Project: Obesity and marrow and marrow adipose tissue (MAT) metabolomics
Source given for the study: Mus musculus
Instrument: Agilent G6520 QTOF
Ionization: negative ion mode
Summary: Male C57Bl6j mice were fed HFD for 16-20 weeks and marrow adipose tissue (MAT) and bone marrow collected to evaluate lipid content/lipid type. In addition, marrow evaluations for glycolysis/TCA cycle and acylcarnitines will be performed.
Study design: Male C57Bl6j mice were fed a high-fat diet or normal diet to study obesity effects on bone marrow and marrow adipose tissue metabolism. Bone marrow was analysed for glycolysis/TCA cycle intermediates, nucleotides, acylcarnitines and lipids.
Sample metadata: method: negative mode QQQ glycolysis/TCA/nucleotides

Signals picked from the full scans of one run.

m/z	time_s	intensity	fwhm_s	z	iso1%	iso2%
657.301	91	2.9e3	8	1	50	83
617.268	92	3.6e3	6	-	-	-
671.317	92	2.3e3	8	-	-	-
557.244	93	3.0e3	5	-	-	-
615.279	93	2.6e3	8	1	33	-
675.310	93	2.2e3	4	1	34	-
331.106	97	3.3e3	11	-	-	-
325.022	98	9.6e3	11	1	20	-
345.092	98	8.5e3	9	1	19	39
388.135	98	3.7e3	9	-	-	-
389.128	98	2.8e3	6	-	-	-
502.257	98	2.7e3	8	-	-	-
341.037	98	2.3e3	11	-	-	-
249.037	99	1.3e4	11	-	-	-
274.054	99	6.8e3	10	1	18	37
486.252	100	3.7e3	10	-	-	-
316.066	100	2.5e3	11	-	-	-
329.097	100	2.4e3	11	-	-	-
470.257	101	4.5e3	15	-	-	-
327.022	101	4.4e3	12	1	24	-
488.278	101	4.2e3	18	-	-	-
515.280	101	3.6e3	8	-	-	-
472.249	101	3.1e3	14	-	-	-
531.289	101	2.5e3	7	-	-	-
503.274	102	5.2e3	9	1	40	-
162.840	102	3.5e3	14	-	-	-
461.271	103	6.2e3	11	-	-	-
160.843	104	3.5e3	15	-	-	-
509.234	105	3.5e3	6	-	-	-
134.893	105	2.9e3	8	-	-	-
755.373	105	2.8e3	24	-	-	-
727.355	106	3.9e3	24	-	-	-
433.296	107	3.1e3	12	-	-	-
757.366	107	3.1e3	18	1	42	-
395.154	107	2.7e3	8	-	-	-
641.303	108	6.1e3	22	-	-	-
627.292	108	5.1e3	26	-	-	-
685.325	108	4.1e3	18	1	46	105
789.373	108	3.8e3	20	-	-	-
787.377	108	2.9e3	22	-	-	-
